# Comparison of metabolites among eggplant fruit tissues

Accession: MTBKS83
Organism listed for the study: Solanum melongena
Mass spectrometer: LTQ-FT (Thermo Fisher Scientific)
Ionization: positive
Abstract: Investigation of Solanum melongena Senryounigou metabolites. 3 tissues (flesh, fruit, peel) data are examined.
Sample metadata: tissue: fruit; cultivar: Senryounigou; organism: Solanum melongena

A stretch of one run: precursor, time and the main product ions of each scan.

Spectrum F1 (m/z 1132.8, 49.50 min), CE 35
1043.5, 7;
1101.5, 100

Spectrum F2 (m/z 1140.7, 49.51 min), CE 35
1010.5, 4;
1081.7, 100;
1082.6, 56;
1083.7, 19;
1084.7, 7;
1121.7, 39;
1122.7, 24;
1123.7, 11

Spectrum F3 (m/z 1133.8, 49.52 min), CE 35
1101.4, 100;
1102.5, 46

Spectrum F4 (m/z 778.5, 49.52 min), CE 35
305.3, 8;
311.0, 10;
312.3, 16;
313.1, 19;
355.3, 6;
357.2, 4;
406.3, 5;
414.4, 6;
416.2, 19;
423.5, 15;
426.9, 15;
433.6, 16;
435.3, 10;
497.2, 5;
500.3, 14;
522.3, 8;
533.1, 11;
572.2, 19;
573.6, 14;
574.5, 8;
576.6, 9;
578.5, 9;
595.8, 100;
606.6, 10;
609.5, 9;
636.7, 18;
638.3, 8;
647.7, 16;
653.9, 10;
655.3, 20;
707.5, 5;
708.6, 11;
728.3, 9;
747.9, 15;
751.5, 15;
760.4, 18

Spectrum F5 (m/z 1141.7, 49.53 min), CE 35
1081.6, 100;
1082.7, 62;
1083.6, 25;
1084.7, 9;
1121.7, 38;
1122.7, 27;
1123.6, 11;
1124.6, 4

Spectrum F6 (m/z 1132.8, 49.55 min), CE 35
665.5, 4;
1043.5, 5;
1101.5, 100;
1102.6, 5

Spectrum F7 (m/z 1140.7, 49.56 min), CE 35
1010.6, 4;
1081.6, 100;
1082.6, 55;
1083.6, 22;
1084.7, 6;
1121.7, 40;
1122.7, 22;
1123.7, 6

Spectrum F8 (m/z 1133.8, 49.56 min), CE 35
1101.5, 100;
1102.5, 50

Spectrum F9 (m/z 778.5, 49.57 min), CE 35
243.0, 47;
251.9, 49;
261.1, 23;
262.3, 49;
279.1, 26;
280.8, 19;
315.5, 29;
359.2, 31;
367.3, 20;
373.3, 24;
375.9, 40;
419.5, 49;
421.3, 24;
442.3, 21;
500.3, 75;
501.5, 40;
518.6, 100;
519.3, 42;
523.2, 31;
553.6, 70;
571.4, 40;
595.6, 77;
596.6, 50;
599.3, 31;
615.8, 28;
651.7, 58;
664.7, 23;
697.5, 31;
707.3, 37;
719.2, 46;
729.7, 29;
731.7, 25;
733.5, 65;
745.3, 42;
758.4, 35;
761.8, 26

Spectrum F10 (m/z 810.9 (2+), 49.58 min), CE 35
308.4, 5;
666.2, 17;
671.6, 6;
680.1, 55;
681.0, 23;
722.6, 20;
723.6, 6;
727.6, 7;
736.7, 100;
737.7, 13;
788.1, 18;
789.1, 5;
793.5, 5;
1065.5, 10;
1066.5, 6;
1164.6, 23;
1165.7, 11;
1221.7, 7;
1222.8, 9

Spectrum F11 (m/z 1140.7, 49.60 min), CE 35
1010.6, 5;
1053.6, 4;
1081.6, 100;
1082.7, 52;
1083.6, 22;
1084.8, 7;
1111.6, 4;
1121.6, 34;
1122.7, 22;
1123.7, 9

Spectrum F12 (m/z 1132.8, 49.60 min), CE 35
1101.5, 100

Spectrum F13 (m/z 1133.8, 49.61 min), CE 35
1101.5, 100;
1102.5, 59

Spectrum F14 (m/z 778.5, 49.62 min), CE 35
256.2, 10;
280.8, 26;
282.6, 21;
292.1, 14;
310.2, 11;
335.4, 11;
356.1, 9;
356.9, 10;
396.3, 16;
464.5, 9;
480.2, 21;
493.5, 35;
500.5, 100;
518.2, 54;
544.0, 13;
545.3, 12;
573.7, 14;
581.0, 10;
595.5, 88;
597.6, 45;
646.5, 15;
647.5, 9;
665.3, 10;
667.8, 13;
693.2, 37;
696.1, 27;
700.9, 58;
707.4, 27;
727.4, 73;
731.5, 8;
741.8, 51;
743.3, 26;
745.3, 52;
759.4, 43;
760.6, 13;
761.5, 25

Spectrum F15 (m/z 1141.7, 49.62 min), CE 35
1010.6, 4;
1081.7, 100;
1082.7, 60;
1083.6, 28;
1084.7, 6;
1121.7, 41;
1122.7, 23;
1123.7, 11

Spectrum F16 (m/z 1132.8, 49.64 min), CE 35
1101.5, 100;
1102.6, 5

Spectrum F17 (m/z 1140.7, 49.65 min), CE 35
1010.5, 6;
1081.6, 100;
1082.7, 53;
1083.6, 24;
1084.7, 7;
1121.7, 41;
1122.6, 23;
1123.7, 9

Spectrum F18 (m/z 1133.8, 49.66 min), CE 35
1101.5, 100;
1102.5, 53

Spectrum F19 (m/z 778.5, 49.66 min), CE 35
267.2, 10;
268.9, 10;
292.6, 10;
299.8, 20;
309.0, 15;
310.0, 13;
311.2, 10;
343.4, 30;
371.1, 21;
375.9, 15;
400.7, 12;
409.6, 10;
430.2, 21;
461.3, 12;
476.7, 18;
486.2, 12;
500.5, 100;
504.1, 16;
518.6, 23;
520.4, 23;
536.1, 15;
561.5, 40;
568.4, 20;
573.3, 26;
595.4, 37;
605.6, 27;
608.4, 16;
636.2, 21;
640.7, 12;
653.7, 9;
675.5, 26;
693.8, 43;
707.6, 78;
718.5, 14;
759.4, 22;
760.9, 27

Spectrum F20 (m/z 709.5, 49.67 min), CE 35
317.3, 6;
595.5, 39;
596.6, 31;
597.6, 100;
598.6, 21

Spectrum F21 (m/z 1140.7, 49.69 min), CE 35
1081.6, 100;
1082.6, 54;
1083.6, 22;
1084.7, 8;
1121.7, 32;
1122.7, 24;
1123.7, 9

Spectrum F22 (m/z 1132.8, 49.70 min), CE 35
1101.4, 100;
1102.4, 5

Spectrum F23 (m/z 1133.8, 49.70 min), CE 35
1101.5, 100;
1102.5, 45

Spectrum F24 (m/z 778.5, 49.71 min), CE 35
235.5, 28;
362.7, 19;
384.2, 24;
391.3, 18;
429.7, 22;
462.5, 37;
486.4, 27;
501.3, 21;
518.4, 100;
519.4, 43;
524.1, 23;
567.0, 41;
571.7, 29;
573.5, 25;
575.2, 29;
587.6, 23;
595.6, 31;
599.7, 32;
619.1, 24;
627.5, 68;
638.2, 26;
650.7, 34;
651.6, 71;
653.9, 50;
667.5, 65;
670.7, 55;
680.3, 65;
684.8, 35;
703.8, 42;
710.5, 25;
711.6, 26;
732.0, 39;
741.7, 53;
746.5, 28;
759.1, 30;
761.7, 42

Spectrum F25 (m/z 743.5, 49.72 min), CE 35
237.7, 6;
311.4, 5;
317.4, 5;
335.4, 13;
391.1, 7;
392.5, 5;
408.6, 5;
415.4, 11;
571.5, 100;
597.8, 4;
598.6, 13;
599.6, 20;
600.6, 5;
601.4, 18;
607.6, 8;
627.2, 7;
629.3, 5;
656.1, 12;
667.0, 5;
680.0, 7;
693.3, 6;
723.9, 5;
725.3, 9

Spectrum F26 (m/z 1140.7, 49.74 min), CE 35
1010.5, 5;
1081.6, 100;
1082.6, 62;
1083.6, 25;
1084.7, 6;
1121.7, 37;
1122.7, 24;
1123.7, 7

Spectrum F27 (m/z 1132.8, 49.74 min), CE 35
1043.5, 4;
1101.4, 100;
1102.5, 7

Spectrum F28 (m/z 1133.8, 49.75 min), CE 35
1101.5, 100;
1102.5, 54

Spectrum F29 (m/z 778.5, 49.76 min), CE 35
267.0, 46;
276.6, 22;
326.1, 17;
333.8, 38;
376.0, 16;
379.8, 28;
409.5, 34;
457.2, 51;
468.2, 21;
491.2, 38;
497.3, 41;
508.6, 32;
518.7, 59;
537.2, 58;
571.4, 40;
572.6, 49;
573.5, 38;
575.5, 42;
587.5, 58;
588.3, 18;
595.5, 70;
596.5, 28;
606.5, 58;
633.7, 41;
647.1, 67;
649.3, 24;
661.6, 29;
669.6, 51;
689.3, 30;
700.7, 25;
707.1, 65;
711.6, 49;
716.8, 69;
741.6, 56;
745.5, 18;
761.4, 100

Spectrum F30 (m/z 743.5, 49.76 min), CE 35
315.2, 5;
317.1, 4;
335.3, 8;
367.4, 5;
571.5, 100;
598.5, 22;
599.6, 10;
600.6, 12;
601.6, 8;
684.7, 5;
724.9, 7;
728.0, 7

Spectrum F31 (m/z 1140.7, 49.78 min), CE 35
1053.6, 5;
1081.7, 100;
1082.7, 57;
1083.7, 20;
1084.7, 5;
1121.7, 40;
1122.7, 26;
1123.7, 10

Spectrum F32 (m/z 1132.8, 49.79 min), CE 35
1101.5, 100;
1102.5, 5

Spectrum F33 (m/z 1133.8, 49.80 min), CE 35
1101.5, 100;
1102.5, 46

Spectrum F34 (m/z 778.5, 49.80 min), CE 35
262.8, 14;
351.5, 8;
373.2, 10;
437.4, 10;
444.2, 14;
449.6, 23;
501.3, 62;
518.1, 22;
533.4, 16;
544.4, 14;
573.5, 100;
575.6, 22;
582.5, 20;
587.8, 6;
592.2, 12;
595.4, 28;
596.6, 45;
605.8, 10;
615.5, 9;
627.5, 15;
647.3, 10;
650.5, 24;
651.8, 54;
666.5, 12;
681.6, 15;
690.8, 22;
696.7, 17;
707.3, 44;
712.8, 58;
728.9, 14;
730.6, 11;
731.4, 15;
743.7, 7;
751.7, 8;
759.4, 13;
761.7, 15

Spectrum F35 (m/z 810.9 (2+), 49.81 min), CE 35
666.2, 21;
667.0, 6;
680.0, 53;
680.9, 9;
722.6, 20;
728.1, 6;
736.6, 100;
737.6, 19;
788.1, 15;
1065.6, 10;
1164.6, 21;
1165.6, 12;
1166.6, 5;
1221.5, 14;
1222.6, 9

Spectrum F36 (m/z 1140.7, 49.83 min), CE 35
1081.7, 100;
1082.7, 56;
1083.7, 23;
1084.7, 6;
1121.7, 38;
1122.6, 24;
1123.7, 9

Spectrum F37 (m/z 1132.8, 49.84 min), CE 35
1043.4, 4;
1101.4, 100;
1102.6, 6

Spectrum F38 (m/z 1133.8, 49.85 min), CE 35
1101.5, 100;
1102.5, 43

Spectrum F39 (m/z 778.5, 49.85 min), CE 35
231.4, 9;
241.0, 14;
267.2, 10;
281.2, 40;
299.4, 8;
309.3, 30;
363.4, 14;
365.5, 39;
378.1, 21;
418.7, 49;
430.1, 51;
437.2, 16;
455.2, 34;
469.3, 32;
475.1, 23;
484.6, 22;
500.5, 100;
516.6, 59;
518.2, 51;
535.5, 26;
559.7, 38;
571.3, 8;
573.6, 29;
583.3, 60;
595.5, 14;
597.9, 31;
632.0, 45;
635.3, 25;
658.6, 34;
664.3, 56;
667.9, 8;
697.5, 27;
699.7, 65;
703.5, 17;
711.5, 22;
759.1, 30

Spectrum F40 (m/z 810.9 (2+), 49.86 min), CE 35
666.1, 13;
680.1, 65;
681.0, 18;
722.6, 18;
727.5, 4;
736.6, 100;
737.6, 27;
787.8, 6;
788.6, 11;
793.7, 6;
994.6, 4;
1065.5, 7;
1164.6, 22;
1165.6, 11;
1166.7, 5;
1221.5, 8;
1222.7, 5
